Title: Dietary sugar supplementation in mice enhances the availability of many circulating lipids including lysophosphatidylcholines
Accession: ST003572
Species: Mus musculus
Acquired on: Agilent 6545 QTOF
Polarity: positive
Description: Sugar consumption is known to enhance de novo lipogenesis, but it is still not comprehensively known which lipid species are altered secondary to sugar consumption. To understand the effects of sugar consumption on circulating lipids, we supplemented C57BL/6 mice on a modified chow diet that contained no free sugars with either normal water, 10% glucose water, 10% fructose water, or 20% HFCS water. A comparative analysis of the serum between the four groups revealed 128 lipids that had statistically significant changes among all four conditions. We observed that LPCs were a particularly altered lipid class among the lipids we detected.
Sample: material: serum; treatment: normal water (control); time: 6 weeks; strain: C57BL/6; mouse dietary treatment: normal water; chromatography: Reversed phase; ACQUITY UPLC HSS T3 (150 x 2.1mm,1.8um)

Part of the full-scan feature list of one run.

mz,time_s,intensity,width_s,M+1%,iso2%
412.9,122,3.1e2,3,-,-
501.4,122,1.0e3,8,-,-
245.2,122,9.7e2,5,-,-
251.1,122,4.0e2,3,-,-
686.4,122,3.0e2,2,-,-
309.1,123,9.1e2,7,-,-
269.2,123,3.4e2,4,-,-
1342.7,123,2.9e2,3,-,-
876.5,124,3.5e2,8,-,-
409.3,125,6.0e2,5,-,-
386.3,125,4.6e2,5,-,-
254.2,125,4.2e2,3,-,-
1254.7,125,2.7e2,6,-,-
253.2,125,6.2e2,7,-,-
267.2,125,4.0e2,7,-,-
535.3,125,3.2e2,10,-,-
447.3,125,2.6e2,4,-,-
303.2,126,4.4e2,5,-,-
788.5,126,5.0e2,12,-,-
258.2,126,4.6e2,4,-,-
278.2,126,2.7e2,3,-,-
444.3,127,3.8e2,4,-,-
357.2,127,7.7e2,6,-,-
1122.7,127,7.5e2,139,-,-
572.4,127,4.5e2,10,-,-
237.2,127,3.8e2,5,-,-
1496.6,127,3.6e2,30,-,-
247.2,128,1.3e3,4,-,-
832.5,128,5.7e2,9,-,-
1320.7,128,4.8e2,244,-,-
292.2,128,4.1e2,3,-,-
1342.7,128,3.5e2,7,-,-
157.1,129,3.3e2,6,-,-
892.5,129,3.1e2,7,-,-
385.2,129,4.0e2,5,-,-
550.9,130,1.6e3,242,-,-
744.5,130,6.5e2,11,54,-
700.4,130,6.2e2,10,-,-
401.2,130,3.2e2,5,-,-
656.4,131,5.5e2,11,-,-
255.2,132,4.3e2,7,-,-
317.2,132,7.0e2,7,-,-
630.4,132,6.6e2,6,-,-
559.4,132,6.6e2,3,-,-
760.5,132,3.6e2,5,-,-
368.3,133,6.0e2,9,-,-
237.2,133,4.4e2,6,-,-
514.4,133,6.8e2,9,-,-
485.4,133,4.5e2,7,-,-
612.4,133,3.8e2,13,-,-
230.2,134,4.7e2,6,-,-
389.3,134,5.2e2,7,-,-
804.5,134,3.4e2,19,-,-
484.3,135,1.3e3,6,-,-
415.2,135,6.7e2,8,-,-
223.2,135,4.3e2,5,-,-
440.3,135,3.8e2,8,-,-
1452.7,135,2.8e2,2,-,-
748.8,136,1.3e3,103,-,-
269.2,136,9.1e2,10,-,-
502.3,136,6.8e2,7,-,-
344.3,136,5.7e2,5,-,-
572.9,137,1.7e3,449,-,-
1276.7,137,6.8e2,27,-,-
716.4,137,2.6e2,3,-,-
240.2,137,1.5e3,6,19,-
484.0,137,8.2e2,4,-,-
848.5,137,3.6e2,27,-,-
412.9,138,4.0e2,8,-,-
725.5,139,6.2e2,13,-,-
226.2,139,1.6e3,2,-,-
498.8,139,1.3e3,6,-,-
225.2,139,8.8e2,6,-,-
390.9,139,3.7e2,13,-,-
588.8,139,3.1e2,4,-,-
996.6,140,3.6e2,4,-,-
320.2,140,3.4e2,3,-,-
272.3,140,1.2e3,3,-,-
924.8,141,9.7e2,91,-,-
483.6,141,6.7e2,19,-,-
725.0,141,6.5e2,17,-,-
760.5,141,4.9e2,33,-,-
445.6,141,4.5e2,36,-,-
499.3,141,8.6e2,5,-,-
267.2,141,7.8e2,9,-,-
668.0,141,5.0e2,24,-,-
946.8,141,8.4e2,197,-,-
302.2,141,5.0e2,6,-,-
290.3,141,2.7e2,3,-,-
528.4,141,2.3e2,4,-,-
668.5,142,4.6e2,12,-,-
254.3,142,4.9e2,6,-,-
425.1,142,2.8e2,5,-,-
307.2,143,2.9e2,3,-,-
321.3,145,9.6e2,8,-,-
410.2,145,5.5e2,6,-,-
446.0,146,3.9e2,3,-,-
335.2,146,3.7e2,8,-,-
256.3,146,3.5e2,7,-,-
331.1,146,8.1e2,8,-,-
